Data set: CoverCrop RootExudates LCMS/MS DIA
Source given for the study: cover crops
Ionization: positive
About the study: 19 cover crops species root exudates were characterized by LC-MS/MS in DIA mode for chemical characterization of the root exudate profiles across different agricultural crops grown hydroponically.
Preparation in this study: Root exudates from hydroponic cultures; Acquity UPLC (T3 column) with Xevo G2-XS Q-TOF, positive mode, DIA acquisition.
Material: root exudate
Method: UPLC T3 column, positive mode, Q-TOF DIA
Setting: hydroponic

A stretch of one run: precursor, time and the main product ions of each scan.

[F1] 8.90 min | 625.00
mz_values: [109.1022, 123.0809, 135.0812, 201.0472, 279.0941, 283.2638, 284.2668, 327.1577, 328.3004, 330.3161, 342.3162, 349.2355, 361.1368, 361.2368, 367.1530, 391.2471, 402.3582, 417.2622, 419.2749, 431.2953, 447.2726, 449.2864, 461.2886, 487.3213, 491.2993, 505.3130, 511.2532, 549.3416]
intensity_values: [61, 57, 99, 73, 69, 1000, 194, 144, 65, 69, 111, 70, 64, 65, 164, 65, 227, 53, 58, 241, 80, 59, 66, 90, 55, 82, 144, 60]

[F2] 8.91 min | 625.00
mz_values: [109.1014, 123.0810, 135.0809, 201.0469, 279.0942, 283.2639, 284.2660, 306.2074, 327.1575, 328.3004, 330.3162, 342.3161, 349.2352, 361.1374, 361.2352, 367.1534, 391.2470, 402.3586, 431.2968, 432.3008, 447.2721, 449.2844, 461.2891, 487.3200, 505.3156, 511.2534, 539.1893, 549.3389]
intensity_values: [88, 83, 196, 110, 106, 1000, 174, 95, 117, 97, 112, 180, 108, 105, 95, 262, 108, 234, 539, 119, 119, 83, 93, 120, 112, 199, 87, 85]

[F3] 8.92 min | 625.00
mz_values: [123.0812, 135.0807, 201.0470, 270.3159, 279.0940, 283.2640, 284.2648, 306.2052, 327.0785, 328.3006, 330.3159, 342.3163, 344.3309, 349.2343, 361.1364, 361.2354, 367.1538, 402.3593, 405.2614, 431.2969, 432.3004, 447.2730, 449.2871, 461.2869, 487.3218, 505.3133, 511.2526, 549.3410]
intensity_values: [117, 317, 156, 198, 159, 697, 132, 133, 113, 139, 132, 236, 146, 108, 130, 142, 317, 149, 107, 1000, 231, 157, 107, 139, 133, 145, 259, 109]

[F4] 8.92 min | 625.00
mz_values: [91.0552, 123.0811, 135.0811, 201.0467, 270.3166, 279.0945, 283.2639, 304.3006, 306.2073, 327.0792, 328.3006, 330.3162, 340.3011, 342.3157, 344.3315, 349.2352, 361.1370, 361.2361, 367.1530, 431.2977, 432.3002, 447.2735, 459.2894, 461.2857, 487.3183, 505.3155, 511.2525, 549.3375]
intensity_values: [98, 106, 264, 139, 276, 143, 292, 101, 137, 198, 127, 134, 99, 232, 220, 109, 102, 120, 241, 1000, 228, 155, 131, 104, 110, 143, 213, 99]

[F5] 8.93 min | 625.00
mz_values: [112.1124, 121.1016, 135.0806, 201.0483, 270.3165, 279.0946, 283.2642, 304.3006, 306.2066, 327.0789, 328.3010, 330.3162, 340.3016, 342.3165, 344.3313, 349.2358, 361.2350, 367.1540, 376.1774, 417.2673, 431.2977, 432.3015, 447.2722, 449.2861, 459.2874, 461.2877, 505.3156, 511.2532]
intensity_values: [104, 108, 212, 163, 292, 164, 118, 152, 110, 281, 128, 164, 108, 244, 325, 103, 118, 211, 141, 105, 1000, 205, 170, 107, 129, 124, 159, 202]

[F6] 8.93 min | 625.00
mz_values: [109.1016, 121.1015, 123.0813, 135.0807, 201.0471, 270.3166, 279.0946, 284.2377, 304.3010, 319.2245, 327.0789, 328.3014, 330.3153, 340.3006, 342.3165, 344.3320, 349.2347, 361.2350, 367.1537, 376.1752, 431.2972, 432.2992, 447.2726, 449.2875, 461.2875, 505.3142, 511.2538, 549.3400]
intensity_values: [145, 144, 161, 214, 227, 358, 232, 207, 250, 148, 368, 175, 204, 151, 346, 529, 155, 161, 209, 300, 1000, 221, 228, 149, 193, 207, 259, 161]

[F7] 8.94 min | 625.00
mz_values: [84.9601, 109.1017, 123.0807, 135.0818, 201.0476, 270.3161, 279.0945, 284.2382, 304.3009, 319.2263, 327.0786, 328.3011, 330.3160, 340.3009, 342.3163, 344.3314, 349.2357, 361.2360, 376.1748, 417.2629, 431.2961, 447.2724, 449.2906, 461.2865, 475.3104, 505.3167, 511.2538, 549.3408]
intensity_values: [248, 238, 236, 265, 387, 415, 348, 407, 295, 262, 458, 259, 341, 231, 575, 665, 269, 242, 509, 236, 1000, 338, 241, 260, 233, 323, 370, 264]

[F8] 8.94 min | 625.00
mz_values: [84.9604, 91.0549, 109.1020, 123.0810, 201.0469, 270.3168, 279.0940, 284.2374, 319.2263, 327.0804, 328.3009, 330.3160, 342.3163, 344.3319, 349.2359, 361.2351, 376.1741, 391.2481, 405.2614, 417.2628, 431.2928, 447.2745, 449.2884, 461.2869, 475.3167, 505.3158, 511.2536, 549.3391]
intensity_values: [381, 343, 416, 407, 503, 431, 503, 865, 399, 432, 435, 486, 744, 674, 429, 405, 719, 407, 373, 426, 1000, 464, 404, 427, 579, 433, 604, 435]

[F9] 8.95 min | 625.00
mz_values: [84.9606, 95.0865, 109.1018, 123.0809, 201.0469, 279.0942, 284.2379, 319.2245, 328.3013, 330.3159, 342.3158, 344.3317, 349.2350, 357.1488, 361.2357, 376.1750, 391.2472, 417.2613, 419.2773, 431.2918, 447.2727, 449.2868, 461.2874, 475.3187, 503.3104, 505.3125, 511.2526, 549.3367]
intensity_values: [371, 386, 364, 402, 565, 537, 1000, 453, 419, 514, 754, 478, 403, 380, 490, 534, 375, 395, 370, 695, 434, 397, 457, 931, 469, 515, 505, 393]

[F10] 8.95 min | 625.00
mz_values: [91.0546, 95.0861, 107.0858, 109.1019, 121.1011, 123.0809, 201.0470, 279.0946, 284.2381, 319.2248, 328.3002, 330.3161, 342.3160, 343.2244, 357.1494, 361.2355, 391.2477, 417.2625, 419.2768, 431.2855, 439.2318, 447.2711, 449.2859, 461.2874, 475.3227, 476.3236, 505.3145, 511.2538]
intensity_values: [250, 225, 209, 266, 209, 251, 370, 342, 602, 317, 241, 318, 417, 327, 207, 286, 259, 214, 207, 390, 376, 262, 231, 236, 1000, 220, 294, 287]

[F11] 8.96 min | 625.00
mz_values: [91.0547, 95.0865, 109.1014, 121.1017, 201.0468, 240.2698, 279.0947, 284.2377, 313.2355, 319.2242, 330.3162, 332.3318, 333.3358, 342.3159, 343.2252, 361.2356, 391.2454, 419.2774, 439.2312, 447.2729, 449.2860, 461.2885, 475.3228, 476.3268, 505.3171, 511.2536, 597.2893, 605.3330]
intensity_values: [385, 157, 169, 163, 208, 302, 240, 351, 152, 211, 211, 717, 156, 292, 590, 235, 162, 150, 448, 157, 150, 150, 1000, 224, 196, 152, 155, 211]

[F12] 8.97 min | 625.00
mz_values: [91.0547, 95.0862, 109.1015, 121.1017, 201.0472, 240.2693, 241.2726, 279.0951, 284.2382, 313.2360, 319.2250, 328.3017, 330.3161, 332.3317, 333.3353, 342.3163, 343.2249, 344.2282, 361.2351, 417.2627, 439.2315, 475.3231, 476.3269, 491.3012, 503.3189, 505.3146, 597.2927, 605.3314]
intensity_values: [361, 64, 78, 70, 107, 417, 70, 96, 108, 68, 97, 66, 81, 1000, 234, 120, 637, 133, 88, 65, 273, 523, 122, 81, 67, 69, 69, 104]

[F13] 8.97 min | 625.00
mz_values: [91.0547, 109.1017, 201.0473, 240.2695, 241.2722, 279.0936, 319.2244, 327.1575, 330.3160, 332.3318, 333.3354, 342.3160, 343.2251, 344.2284, 439.2316, 475.3235, 476.3261, 605.3333]
intensity_values: [351, 47, 48, 444, 70, 48, 52, 44, 41, 1000, 249, 55, 804, 169, 162, 268, 57, 61]

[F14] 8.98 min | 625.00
mz_values: [91.0547, 240.2695, 241.2727, 284.3320, 332.3320, 333.3353, 343.2250, 344.2289, 439.2315, 475.3230]
intensity_values: [275, 358, 58, 44, 800, 195, 1000, 214, 96, 137]

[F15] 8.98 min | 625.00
mz_values: [91.0547, 240.2696, 284.3319, 332.3322, 333.3356, 343.2254, 344.2287, 439.2313, 475.3228]
intensity_values: [167, 204, 61, 479, 115, 1000, 229, 52, 58]

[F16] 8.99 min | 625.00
mz_values: [91.0547, 240.2694, 284.3318, 332.3318, 333.3353, 343.2248, 344.2278]
intensity_values: [106, 124, 84, 289, 66, 1000, 170]

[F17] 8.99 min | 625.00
mz_values: [91.0547, 240.2695, 284.3319, 332.3320, 343.2251, 344.2290]
intensity_values: [53, 52, 76, 126, 1000, 218]

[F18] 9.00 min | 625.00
mz_values: [284.3320, 332.3320, 343.2253, 344.2282]
intensity_values: [63, 58, 1000, 182]

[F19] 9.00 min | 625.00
mz_values: [284.3320, 327.1569, 332.3315, 342.3163, 343.2250, 343.4124, 344.2282, 519.3491]
intensity_values: [79, 43, 42, 48, 1000, 40, 228, 68]

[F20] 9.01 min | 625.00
mz_values: [98.9844, 284.3319, 319.2242, 327.1570, 342.3157, 343.2247, 344.2281, 439.2322, 519.3493]
intensity_values: [44, 78, 73, 95, 65, 1000, 215, 43, 119]

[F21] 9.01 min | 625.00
mz_values: [80.9740, 91.0545, 98.9845, 107.0858, 109.1016, 117.0910, 128.0624, 143.0854, 175.1336, 201.0468, 284.3320, 289.1545, 296.2950, 319.2251, 327.1571, 340.3001, 342.3161, 343.2246, 344.2284, 420.2000, 439.2306, 519.3495, 520.3525, 605.3879]
intensity_values: [53, 50, 193, 43, 41, 60, 66, 44, 54, 47, 91, 119, 59, 162, 216, 43, 116, 1000, 196, 111, 82, 213, 50, 40]

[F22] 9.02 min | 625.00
mz_values: [80.9740, 91.0545, 98.9846, 107.0859, 109.1012, 117.0915, 128.0624, 143.0856, 175.1333, 201.0470, 279.0948, 284.3320, 289.1543, 296.2955, 319.2249, 320.2305, 327.1575, 328.1609, 330.3148, 340.3004, 342.3155, 343.2249, 344.2287, 420.1996, 439.2310, 519.3489, 520.3516, 605.3849]
intensity_values: [196, 80, 666, 71, 81, 120, 130, 84, 115, 93, 92, 117, 492, 225, 346, 71, 459, 83, 71, 89, 180, 1000, 204, 296, 161, 320, 79, 106]

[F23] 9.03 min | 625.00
mz_values: [80.9741, 91.0544, 98.9845, 109.1017, 117.0910, 128.0623, 143.0852, 175.1342, 201.0476, 279.0941, 284.3326, 289.1549, 290.1591, 296.2958, 319.2250, 327.1572, 330.3160, 340.3004, 342.3167, 343.2250, 344.2277, 357.1498, 417.2618, 420.2006, 439.2321, 519.3494, 563.3730, 605.3873]
intensity_values: [279, 73, 1000, 78, 141, 118, 74, 132, 102, 96, 86, 799, 98, 383, 322, 435, 79, 105, 162, 750, 147, 73, 76, 356, 145, 254, 82, 139]

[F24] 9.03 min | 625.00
mz_values: [80.9741, 91.0548, 98.9845, 109.1013, 117.0912, 121.1013, 128.0628, 175.1334, 201.0481, 279.0945, 283.2645, 289.1548, 290.1588, 296.2954, 297.2988, 319.2252, 327.1575, 330.3159, 340.2998, 342.3151, 343.2250, 344.2284, 417.2618, 420.2000, 439.2319, 519.3473, 563.3726, 605.3863]
intensity_values: [239, 62, 861, 64, 106, 56, 70, 99, 102, 81, 73, 690, 78, 427, 80, 197, 222, 62, 64, 99, 1000, 208, 59, 209, 112, 107, 125, 139]

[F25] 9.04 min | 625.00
mz_values: [80.9739, 98.9846, 117.0911, 175.1341, 201.0467, 271.2047, 289.1549, 296.2956, 297.2988, 319.2245, 327.1577, 342.3163, 343.2250, 344.2286, 420.2004, 439.2322, 501.3307, 563.3752, 605.3867]
intensity_values: [98, 361, 51, 46, 43, 48, 281, 283, 57, 70, 63, 46, 1000, 218, 68, 48, 42, 107, 86]

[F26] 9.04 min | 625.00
mz_values: [98.9845, 271.2037, 289.1547, 296.2954, 343.2250, 344.2285, 563.3759, 605.3864]
intensity_values: [133, 50, 90, 174, 1000, 227, 76, 54]

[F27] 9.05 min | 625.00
mz_values: [98.9846, 149.1327, 271.2042, 289.1548, 296.2953, 343.2251, 344.2297, 563.3759, 605.3873]
intensity_values: [67, 41, 74, 42, 157, 1000, 197, 78, 63]

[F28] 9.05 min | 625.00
mz_values: [271.2045, 296.2957, 343.2251, 344.2278, 563.3761, 605.3878]
intensity_values: [63, 74, 1000, 173, 43, 44]

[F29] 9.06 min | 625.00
mz_values: [271.2043, 343.2250, 344.2287]
intensity_values: [51, 1000, 175]

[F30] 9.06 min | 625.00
mz_values: [271.2044, 343.2251, 344.2283, 605.3874]
intensity_values: [45, 1000, 180, 43]

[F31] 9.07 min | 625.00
mz_values: [343.2251, 344.2287, 605.3875]
intensity_values: [1000, 179, 54]

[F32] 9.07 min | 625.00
mz_values: [271.2042, 343.2254, 344.2285, 605.3876, 607.4016]
intensity_values: [57, 1000, 227, 124, 56]

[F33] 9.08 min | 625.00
mz_values: [271.2046, 343.2252, 344.2287, 464.2269, 605.3882, 606.3918, 607.4021]
intensity_values: [52, 1000, 210, 84, 230, 68, 101]

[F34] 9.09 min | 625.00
mz_values: [91.0551, 149.0246, 201.0469, 271.2046, 279.0941, 297.0404, 319.2258, 342.3159, 343.2251, 344.2284, 357.1486, 367.1530, 439.2320, 461.2895, 464.2263, 465.2310, 523.2538, 605.3880, 606.3909, 607.4014, 608.4051]
intensity_values: [41, 61, 55, 49, 54, 45, 44, 56, 1000, 202, 49, 42, 44, 53, 256, 58, 57, 490, 147, 194, 53]

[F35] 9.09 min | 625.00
mz_values: [84.9603, 95.0864, 101.0600, 109.1017, 121.1014, 123.0815, 149.0242, 201.0470, 279.0942, 319.2263, 330.3174, 342.3159, 343.2254, 344.2286, 357.1472, 358.2369, 383.2047, 417.2656, 439.2318, 447.2709, 461.2896, 464.2268, 465.2310, 523.2527, 605.3879, 606.3905, 607.4015, 608.4049]
intensity_values: [67, 68, 89, 69, 71, 68, 82, 109, 101, 97, 76, 106, 871, 180, 97, 82, 91, 72, 88, 67, 103, 574, 145, 114, 1000, 312, 300, 77]

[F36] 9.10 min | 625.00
mz_values: [84.9603, 91.0546, 101.0598, 109.1019, 121.1019, 149.0241, 201.0472, 279.0949, 280.1947, 319.2248, 324.3271, 330.3167, 342.3163, 343.2247, 344.2281, 357.1474, 358.2364, 383.2038, 401.2849, 439.2321, 447.2742, 461.2881, 464.2262, 465.2310, 523.2524, 605.3870, 606.3905, 607.3989]
intensity_values: [59, 60, 85, 62, 66, 60, 103, 94, 68, 78, 67, 71, 96, 406, 84, 100, 119, 86, 84, 94, 62, 97, 448, 119, 141, 1000, 294, 199]

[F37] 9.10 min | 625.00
mz_values: [101.0605, 109.1014, 201.0473, 256.2647, 279.0947, 280.1956, 319.2255, 330.3159, 342.3156, 343.2254, 357.1478, 358.2361, 361.2346, 383.2045, 401.2867, 417.2610, 419.2768, 439.2319, 447.2730, 451.2334, 461.2893, 464.2266, 465.2305, 505.3105, 523.2534, 605.3879, 606.3909, 607.3969]
intensity_values: [83, 68, 93, 67, 96, 68, 86, 66, 88, 256, 114, 133, 62, 69, 74, 64, 62, 109, 64, 80, 97, 313, 79, 63, 149, 1000, 297, 152]

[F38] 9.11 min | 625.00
mz_values: [84.9599, 101.0598, 109.1019, 201.0478, 256.2637, 279.0950, 280.1950, 319.2244, 330.3157, 342.3158, 343.2239, 351.1311, 357.1476, 358.2363, 361.2362, 401.2849, 417.2624, 419.2743, 439.2316, 447.2716, 451.2312, 461.2894, 464.2257, 505.3140, 523.2537, 605.3871, 606.3908, 607.3937]
intensity_values: [55, 86, 73, 94, 102, 95, 61, 78, 59, 85, 150, 60, 117, 116, 68, 88, 57, 57, 97, 56, 70, 102, 158, 62, 161, 1000, 302, 110]

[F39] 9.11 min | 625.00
mz_values: [84.9596, 95.0853, 101.0605, 109.1012, 121.1016, 123.0815, 201.0471, 256.2639, 279.0936, 319.2240, 330.3154, 342.3154, 343.2244, 351.1310, 357.1472, 358.2357, 361.2362, 401.2849, 439.2314, 447.2733, 451.2329, 461.2896, 464.2287, 505.3151, 523.2527, 605.3871, 606.3906, 607.3943]
intensity_values: [57, 59, 86, 69, 56, 56, 105, 112, 100, 74, 62, 83, 116, 61, 124, 69, 65, 88, 95, 76, 75, 98, 70, 62, 147, 1000, 292, 104]

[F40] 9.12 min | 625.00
mz_values: [91.0548, 95.0858, 101.0600, 109.1017, 201.0472, 256.2643, 279.0944, 319.2256, 330.3163, 342.3168, 343.2253, 344.3322, 351.1314, 357.1481, 361.2354, 401.2829, 419.2775, 433.2943, 439.2320, 445.3026, 447.2716, 461.2896, 483.3038, 505.3170, 523.2535, 605.3883, 606.3914, 607.3926]
intensity_values: [57, 64, 88, 64, 93, 96, 108, 75, 64, 93, 131, 61, 64, 125, 73, 75, 66, 60, 103, 57, 64, 106, 65, 94, 126, 1000, 301, 107]

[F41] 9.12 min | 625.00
mz_values: [95.0863, 101.0599, 109.1018, 121.1018, 123.0810, 201.0470, 207.0668, 279.0940, 319.2253, 330.3160, 342.3154, 343.2244, 351.1307, 357.1481, 361.2340, 375.2511, 384.3483, 401.2878, 439.2316, 447.2757, 461.2905, 483.3029, 505.3146, 508.2525, 523.2531, 605.3881, 606.3918, 607.3936]
intensity_values: [69, 76, 67, 65, 69, 118, 66, 107, 74, 67, 93, 154, 68, 145, 65, 68, 66, 82, 106, 71, 121, 65, 95, 117, 98, 1000, 308, 94]

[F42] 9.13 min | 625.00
mz_values: [95.0857, 101.0601, 121.1021, 149.0237, 201.0470, 207.0659, 279.0955, 319.2249, 342.3159, 343.2250, 351.1312, 357.1476, 375.2505, 384.3491, 401.2868, 406.2213, 415.2113, 439.2302, 447.2743, 461.2904, 483.3029, 505.3159, 508.2521, 509.2575, 523.2537, 605.3875, 606.3907, 607.3931]
intensity_values: [73, 83, 72, 91, 135, 102, 133, 93, 117, 216, 82, 158, 83, 98, 78, 74, 103, 130, 90, 119, 79, 103, 340, 99, 82, 1000, 318, 101]

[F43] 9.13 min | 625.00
mz_values: [84.9602, 95.0855, 109.1022, 149.0243, 201.0471, 207.0661, 276.1037, 279.0946, 319.2265, 330.3171, 342.3164, 343.2253, 357.1481, 375.2503, 384.3488, 413.1240, 415.2104, 439.2313, 461.2902, 483.3022, 489.3290, 505.3185, 508.2531, 509.2570, 523.2549, 605.3876, 606.3915, 607.3917]
intensity_values: [81, 83, 86, 103, 142, 139, 93, 140, 87, 82, 167, 281, 165, 84, 117, 99, 123, 143, 124, 97, 86, 129, 686, 169, 107, 1000, 291, 105]

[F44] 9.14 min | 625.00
mz_values: [95.0862, 109.1018, 149.0239, 201.0480, 207.0663, 276.1028, 279.0946, 319.2267, 330.3160, 342.3165, 343.2249, 351.1317, 357.1474, 361.2362, 384.3477, 401.2873, 413.1241, 415.2112, 431.2055, 439.2309, 447.2730, 461.2901, 505.3171, 508.2526, 509.2563, 523.2527, 605.3875, 606.3909]
intensity_values: [90, 93, 129, 134, 158, 106, 138, 94, 86, 221, 296, 94, 175, 85, 126, 97, 123, 136, 161, 169, 92, 109, 162, 1000, 244, 110, 915, 264]

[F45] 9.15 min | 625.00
mz_values: [84.9603, 109.1018, 149.0241, 201.0472, 207.0660, 276.1023, 279.0948, 330.3164, 342.3157, 343.2243, 344.3321, 351.1319, 357.1477, 384.3474, 401.2849, 413.1238, 415.2118, 431.2055, 439.2324, 445.3138, 461.2899, 483.3010, 505.3167, 508.2529, 509.2563, 523.2521, 605.3870, 606.3910]
intensity_values: [85, 87, 141, 139, 179, 86, 124, 89, 280, 278, 87, 91, 174, 118, 94, 121, 99, 195, 152, 101, 108, 99, 162, 1000, 247, 139, 755, 228]

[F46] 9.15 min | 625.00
mz_values: [95.0866, 109.1024, 149.0242, 201.0465, 207.0661, 279.0948, 296.2383, 319.2263, 330.3170, 342.3161, 343.2251, 357.1483, 384.3493, 401.2872, 413.1241, 431.2050, 439.2323, 445.3112, 447.2751, 461.2897, 483.3039, 505.3164, 508.2528, 509.2567, 523.2518, 533.3606, 605.3875, 606.3907]
intensity_values: [107, 122, 175, 179, 218, 177, 108, 122, 114, 417, 356, 218, 150, 114, 153, 233, 179, 162, 119, 134, 114, 198, 1000, 241, 167, 128, 799, 221]

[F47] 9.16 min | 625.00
mz_values: [84.9602, 109.1018, 149.0241, 201.0474, 207.0658, 279.0936, 319.2259, 330.3166, 342.3165, 343.2262, 343.3196, 344.3302, 356.3324, 357.1482, 384.3477, 401.2850, 413.1245, 431.2070, 439.2331, 445.3098, 483.3033, 505.3159, 508.2526, 509.2562, 523.2540, 549.3399, 605.3875, 606.3915]
intensity_values: [173, 163, 251, 300, 319, 288, 204, 167, 757, 643, 195, 167, 174, 317, 170, 178, 235, 325, 280, 267, 162, 341, 960, 257, 232, 165, 1000, 289]

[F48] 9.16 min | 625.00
mz_values: [84.9598, 109.1015, 149.0238, 201.0468, 207.0664, 279.0942, 296.2380, 319.2245, 342.3160, 343.2245, 344.3319, 356.3322, 357.1484, 413.1244, 414.2619, 419.2771, 431.2064, 439.2318, 445.3121, 447.2737, 461.2915, 505.3160, 508.2533, 527.3266, 533.3613, 549.3400, 605.3863, 606.3901]
intensity_values: [215, 212, 278, 353, 360, 350, 212, 242, 825, 800, 216, 225, 353, 236, 237, 197, 216, 301, 307, 205, 201, 369, 558, 225, 270, 222, 1000, 283]

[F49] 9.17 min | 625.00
mz_values: [84.9600, 109.1020, 149.0240, 201.0473, 207.0653, 279.0943, 296.2379, 318.3170, 319.2241, 330.3166, 342.3155, 343.2247, 356.3312, 357.1471, 401.2845, 407.2772, 414.2629, 439.2332, 445.3115, 461.2891, 505.3154, 508.2531, 527.3294, 533.3629, 549.3394, 552.2803, 605.3869, 606.3899]
intensity_values: [213, 223, 224, 340, 279, 323, 220, 258, 246, 225, 696, 1000, 252, 331, 214, 217, 289, 226, 312, 219, 383, 236, 230, 266, 249, 211, 782, 216]

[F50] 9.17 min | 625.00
mz_values: [84.9599, 109.1017, 121.1014, 201.0470, 207.0672, 279.0945, 284.2378, 318.3166, 330.3169, 342.3175, 343.2244, 356.3324, 357.1478, 401.2848, 407.2769, 414.2607, 439.2321, 445.3095, 447.2724, 461.2884, 505.3163, 527.3259, 533.3614, 549.3429, 552.2795, 553.2869, 605.3874, 623.3072]
intensity_values: [224, 205, 205, 338, 245, 352, 220, 373, 203, 581, 1000, 240, 290, 207, 217, 308, 242, 273, 206, 205, 428, 238, 290, 275, 591, 211, 610, 228]

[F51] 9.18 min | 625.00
mz_values: [84.9601, 121.1019, 123.0813, 201.0470, 279.0950, 296.2380, 318.3156, 319.2250, 330.3158, 342.3166, 343.2252, 344.3316, 356.3320, 357.1478, 401.2852, 407.2777, 414.2613, 445.3113, 461.2871, 505.3161, 525.2701, 527.3279, 533.3600, 549.3422, 552.2798, 553.2838, 605.3868, 623.3080]
intensity_values: [196, 199, 193, 335, 356, 198, 338, 246, 214, 453, 1000, 218, 253, 307, 190, 232, 384, 230, 211, 365, 201, 287, 267, 274, 998, 307, 459, 237]
